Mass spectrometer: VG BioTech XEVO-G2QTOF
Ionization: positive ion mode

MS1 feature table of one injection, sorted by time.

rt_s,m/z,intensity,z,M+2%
348,431.224,8.4e2,1,-
349,973.540,9.6e2,-,-
349,449.233,7.4e2,-,-
349,416.231,1.3e3,-,-
349,551.220,1.2e3,-,-
349,1087.476,1.1e3,-,-
349,1349.595,1.0e3,-,-
349,706.355,1.0e3,-,-
349,421.273,7.3e2,-,-
349,567.169,7.0e2,-,-
349,1351.574,6.3e2,-,-
349,434.241,2.0e3,-,-
349,1098.440,1.1e3,1,19
349,151.077,9.1e2,-,-
349,551.231,8.4e2,-,-
349,514.195,7.2e2,-,-
349,1169.948,6.3e2,-,-
349,1097.423,2.3e3,1,30
349,602.274,8.7e2,-,-
349,1117.438,7.4e2,-,-
349,471.266,1.4e3,-,-
349,1136.458,7.2e2,-,-
349,1331.590,6.6e2,-,-
349,1173.472,1.4e3,1,-
349,126.100,9.6e2,-,-
349,442.308,8.8e2,-,-
349,767.375,8.2e2,-,-
349,485.251,6.3e2,-,-
349,1115.429,2.2e3,1,-
349,765.357,1.1e3,-,-
349,707.365,9.0e2,-,-
349,973.547,9.0e2,-,-
349,1074.510,8.2e2,-,-
349,397.214,8.1e2,-,-
349,467.241,1.1e3,-,-
349,107.086,1.1e3,-,-
349,1092.538,7.9e2,-,-
350,1037.487,1.2e3,1,-
350,999.471,1.1e3,1,-
350,1154.455,8.6e2,-,-
350,397.220,6.7e2,-,-
350,767.392,8.3e2,-,-
350,1351.620,1.2e3,1,-
350,534.203,8.3e2,-,-
350,442.302,7.5e2,-,-
350,991.534,7.0e2,-,-
350,1092.513,1.5e3,-,-
350,937.507,1.3e3,-,-
350,705.337,8.9e2,-,-
350,301.181,1.8e3,-,-
350,319.190,9.4e2,-,-
350,630.293,8.3e2,-,-
350,1037.456,6.9e2,-,-
350,973.526,1.6e3,-,-
350,765.369,1.3e3,-,-
350,1055.489,2.2e3,-,-
350,736.305,1.1e3,-,-
350,533.222,1.1e3,-,-
350,1000.447,7.5e2,-,-
351,1098.410,9.0e2,-,-
351,919.492,8.3e2,-,-
351,1154.450,8.3e2,1,-
351,1074.478,6.6e2,-,-
351,602.263,1.1e3,1,-
351,532.328,6.9e2,-,-
351,735.306,2.1e3,-,-
351,124.084,1.0e3,-,-
351,1037.501,8.8e2,-,-
351,623.185,6.5e2,-,-
351,1056.500,7.9e2,-,-
351,937.529,6.3e2,-,-
351,151.076,1.1e3,-,-
351,955.522,1.0e3,-,-
351,1169.968,9.8e2,1,-
351,630.279,6.5e2,-,-
351,95.086,6.2e2,-,-
352,450.243,7.5e2,-,-
352,991.546,6.8e2,-,-
352,1154.452,7.8e2,-,-
352,533.216,9.1e2,-,-
352,1056.491,7.9e2,-,-
352,602.254,7.7e2,-,-
352,533.207,8.4e2,-,-
352,467.245,9.0e2,1,-
352,736.300,7.4e2,-,-
353,1135.439,1.3e3,-,-
353,570.243,1.3e3,-,-
353,467.240,8.2e2,1,-
353,471.272,1.1e3,-,-
353,1169.962,1.0e3,1,-
353,431.220,9.4e2,-,-
353,171.091,8.4e2,-,-
353,623.193,8.8e2,-,-
353,630.301,8.7e2,1,-
353,1075.514,6.5e2,-,-
353,423.289,6.3e2,-,-
353,574.283,9.3e2,-,-
353,441.292,7.9e2,-,-
353,1074.507,2.0e3,-,-
353,265.159,1.5e3,-,-
353,453.265,8.9e2,-,-
353,284.173,7.8e2,-,-
353,1133.412,1.4e3,-,-
353,467.230,1.0e3,-,-
353,267.173,6.5e2,-,-
354,1115.435,6.6e2,-,-
354,1055.492,1.1e3,-,-
354,973.513,6.5e2,1,-
354,435.251,1.0e3,-,-
354,453.259,8.8e2,1,-
354,602.261,1.0e3,-,-
354,467.242,1.0e3,1,-
354,973.523,7.5e2,-,-
354,1074.521,1.2e3,-,-
354,201.165,7.8e2,1,-
355,570.219,7.9e2,-,-
355,1053.500,1.6e3,-,-
355,217.195,1.1e3,-,-
355,570.227,1.1e3,1,-
355,535.288,9.1e2,-,-
355,415.221,6.8e2,-,-
355,453.268,6.8e2,-,-
355,1091.529,1.2e3,-,-
355,441.297,6.7e2,-,-
355,470.270,1.1e3,-,-
355,602.270,8.5e2,-,-
355,1091.487,9.9e2,-,-
355,452.251,8.2e2,-,-
356,269.227,1.5e3,-,-
356,1036.484,6.9e2,-,-
356,550.216,7.7e2,1,-
356,623.191,7.7e2,-,-
356,1054.510,7.7e2,-,-
356,467.232,7.0e2,-,-
356,467.246,7.2e2,-,-
357,451.249,2.3e3,-,-
357,569.238,1.2e3,-,-
357,269.232,7.1e2,-,-
357,301.217,1.1e3,-,-
357,279.232,7.5e2,-,-
357,451.244,1.6e3,-,-
358,433.231,8.7e2,-,-
358,467.238,8.5e2,-,-
358,284.172,7.0e2,-,-
358,441.299,9.6e2,-,-
358,602.301,8.4e2,-,-
358,574.289,7.6e2,1,21
358,602.277,6.4e2,-,-
358,433.239,7.8e2,-,-
358,601.298,2.1e3,-,-
358,203.180,1.3e3,-,-
358,530.312,1.1e3,1,36
359,423.285,8.9e2,-,-
359,535.287,7.2e2,-,-
359,502.280,1.1e3,-,-
359,423.291,9.1e2,1,-
359,459.311,8.1e2,1,-
359,569.235,6.8e2,-,-
360,287.238,1.0e3,-,-
360,469.246,8.4e2,-,-
360,283.167,1.1e3,-,-
360,219.176,7.2e2,-,-
360,439.286,9.8e2,-,-
360,441.299,2.1e3,1,-
361,546.308,6.8e2,-,-
361,203.182,9.1e2,-,-
361,1008.544,7.5e2,-,-
361,1087.509,7.7e2,-,-
361,291.604,9.4e2,2,-
361,549.330,9.4e2,-,-
362,509.178,7.1e2,-,-
362,201.163,9.2e2,-,-
362,969.496,1.1e3,1,40
362,431.222,9.9e2,-,-
362,441.303,9.4e2,-,-
362,549.319,8.3e2,-,-
362,269.228,7.8e2,-,-
362,282.158,1.5e3,-,-
362,987.509,9.1e2,-,-
362,1044.446,7.6e2,-,-
362,1087.497,7.5e2,-,-
362,317.176,1.5e3,-,-
362,263.146,6.3e2,-,-
362,1043.474,1.6e3,-,-
362,291.607,1.1e3,-,-
362,269.229,8.0e2,-,-
362,509.184,7.7e2,-,-
362,969.506,8.8e2,-,-
362,1087.480,7.0e2,-,-
362,1008.507,6.7e2,-,-
362,1391.872,6.6e2,-,-
362,255.139,6.3e2,-,-
363,300.168,1.9e3,-,-
363,541.221,2.1e3,-,-
363,988.510,7.1e2,-,-
363,1044.479,1.1e3,-,-
363,468.248,7.8e2,-,-
363,1044.501,6.4e2,-,-
363,533.220,8.3e2,-,-
363,133.102,1.6e3,-,-
363,155.071,1.2e3,-,-
363,509.178,7.8e2,-,-
363,147.117,6.5e2,-,-
363,521.280,6.3e2,-,-
364,151.113,1.8e3,1,-
364,175.113,7.4e2,-,-
364,558.288,9.9e2,-,-
364,487.254,6.5e2,-,-
365,521.297,6.5e2,-,-
365,212.139,7.5e2,1,-
365,441.301,8.9e2,-,-
365,541.225,8.4e2,-,-
366,451.246,6.6e2,-,-
366,287.239,6.3e2,-,-
366,441.305,6.3e2,-,-
367,523.197,6.6e2,-,-
367,467.234,1.5e3,-,-
368,158.962,8.0e2,-,-
368,451.249,1.2e3,-,-
368,504.290,7.6e2,-,-
368,504.296,7.6e2,-,-
368,203.180,2.1e3,-,-
368,532.328,9.9e2,1,-
368,470.262,6.5e2,-,-
368,452.251,6.5e2,-,-
369,201.164,2.1e3,-,-
369,287.235,7.8e2,-,-
369,470.269,7.9e2,-,-
369,467.232,9.8e2,-,-
369,485.253,1.4e3,-,-
369,469.257,2.0e3,-,-
369,265.160,6.9e2,-,-
370,287.239,9.6e2,-,-
370,451.246,2.0e3,1,-
370,269.227,9.2e2,-,-
370,449.226,6.3e2,-,-
370,469.261,1.8e3,-,-
370,551.232,1.1e3,-,-
370,467.238,1.1e3,-,-
370,533.225,6.4e2,1,-
371,551.224,1.5e3,-,-
371,569.237,1.6e3,1,-
371,469.254,1.4e3,-,-
371,485.244,8.5e2,-,-
371,483.223,7.4e2,1,-
371,689.349,1.6e3,-,-
371,441.300,9.1e2,-,-
371,444.318,6.6e2,-,-
371,451.255,1.1e3,-,-
371,568.229,1.9e3,-,-
371,397.132,1.4e3,-,-
371,451.239,1.2e3,-,-
371,687.333,8.3e2,1,-
371,226.181,7.5e2,-,-
371,425.305,2.0e3,-,-
372,407.294,1.5e3,-,-
372,505.226,7.3e2,-,-
372,443.316,1.8e3,-,-
372,423.289,1.4e3,-,-
372,549.270,1.5e3,1,-
372,319.228,6.5e2,-,-
372,407.301,7.7e2,-,-
373,269.228,8.7e2,-,-
373,531.270,6.4e2,-,-
373,517.223,6.6e2,-,-
373,550.265,6.4e2,-,-
373,437.270,9.6e2,1,-
373,486.254,6.9e2,-,-
373,535.236,1.3e3,-,-
373,549.262,1.2e3,-,-
373,367.153,6.6e2,-,-
374,453.257,7.6e2,-,-
374,533.227,6.2e2,1,-
374,265.161,6.7e2,-,-
374,449.232,1.3e3,-,-
374,467.238,1.1e3,-,-
374,1071.495,8.3e2,1,-
374,486.257,7.5e2,-,-
374,367.153,6.2e2,-,-
374,615.310,7.6e2,-,-
374,125.096,1.7e3,-,-
374,451.239,1.4e3,-,-
376,533.220,8.5e2,1,47
376,201.164,6.7e2,-,-
376,471.273,2.2e3,1,-
376,123.081,1.4e3,-,-
376,1137.475,8.8e2,1,27
376,435.253,1.7e3,-,-
376,1057.509,6.4e2,-,-
376,472.281,7.8e2,-,-
377,449.231,7.1e2,-,-
377,243.213,7.4e2,-,-
377,287.237,1.4e3,-,-
377,451.245,9.7e2,-,-
377,269.227,1.7e3,-,-
377,261.222,1.6e3,1,-
377,469.254,8.0e2,-,-
377,241.216,7.6e2,-,-
377,567.226,8.8e2,-,-
377,535.289,8.1e2,-,-
378,549.216,1.5e3,-,-
378,505.189,1.0e3,-,-
378,158.962,9.2e2,-,-
378,363.127,1.0e3,-,-
378,708.365,8.8e2,-,-
379,708.373,8.9e2,1,-
379,601.302,6.3e2,-,-
379,708.363,8.8e2,-,-
380,454.264,6.5e2,-,-
380,286.184,6.2e2,-,-
380,509.177,8.4e2,-,-
381,203.180,2.1e3,-,-
381,506.310,1.5e3,1,-
381,527.240,1.0e3,-,-
381,286.189,1.3e3,1,-
381,551.235,8.8e2,1,-
381,509.185,7.2e2,-,-
381,451.243,1.5e3,1,-
381,1015.514,1.3e3,-,-
381,532.322,6.3e2,1,-
381,425.309,1.4e3,-,-
381,979.557,6.9e2,1,-
382,534.342,1.4e3,-,-
382,551.230,8.6e2,-,-
382,614.312,7.4e2,-,-
382,425.304,1.7e3,-,-
382,614.302,1.7e3,-,-
382,435.248,1.0e3,-,-
383,977.546,1.6e3,-,-
383,268.178,6.4e2,-,-
383,648.336,7.6e2,-,-
383,286.185,7.2e2,-,-
384,1013.491,6.7e2,-,-
384,283.170,1.9e3,1,-
384,269.191,7.8e2,-,-
384,975.539,8.2e2,-,-
384,515.204,1.7e3,-,-
384,525.227,1.4e3,1,-
384,269.187,6.8e2,-,-
385,415.228,1.4e3,-,-
385,614.299,7.7e2,-,-
385,525.211,7.8e2,-,-
385,973.524,7.8e2,-,-
385,265.159,7.0e2,-,-
385,471.269,8.3e2,-,-
385,470.265,7.2e2,-,-
385,287.238,7.4e2,-,-
385,525.224,1.2e3,-,-
385,505.300,8.7e2,-,-
386,415.221,6.3e2,-,-
386,441.295,6.3e2,-,-
387,267.177,6.9e2,-,-
387,169.090,1.4e3,-,-
387,452.261,7.1e2,-,-
387,441.302,7.6e2,-,-
387,425.302,7.5e2,-,-
387,269.228,6.9e2,-,-
387,423.290,1.0e3,1,-
388,625.254,9.6e2,-,-
388,169.087,1.7e3,1,-
388,407.295,6.7e2,-,-
388,504.297,6.3e2,-,-
389,451.253,1.1e3,-,-
389,709.379,1.5e3,-,-
389,705.346,7.3e2,-,-
389,457.295,9.1e2,-,-
390,691.370,1.9e3,1,-
390,527.247,7.2e2,-,-
390,443.314,1.1e3,-,-
390,751.391,6.7e2,-,-
390,709.395,6.3e2,-,-
390,941.523,7.3e2,-,-
391,417.243,1.5e3,-,-
391,527.238,1.0e3,-,-
391,941.559,7.0e2,-,-
391,1015.515,1.2e3,-,-
391,941.541,2.0e3,-,-
391,426.308,1.1e3,1,-
391,534.343,1.0e3,1,-
391,294.195,9.8e2,-,-
391,143.071,9.5e2,-,-
391,265.159,2.0e3,-,-
391,171.102,1.4e3,-,-
391,994.585,8.7e2,1,-
392,534.349,7.7e2,-,-
392,999.552,7.4e2,-,-
392,942.544,1.4e3,1,-
392,527.244,1.1e3,-,-
392,284.615,7.3e2,-,-
392,977.562,6.3e2,-,-
392,472.278,1.5e3,-,-
392,1015.529,8.4e2,-,-
392,455.271,6.4e2,-,-
392,268.179,1.0e3,-,-
392,312.204,6.2e2,-,-
393,959.549,7.7e2,-,-
393,923.526,7.4e2,1,25
393,393.170,7.1e2,-,-
393,923.537,6.4e2,-,-
393,203.180,7.2e2,-,-
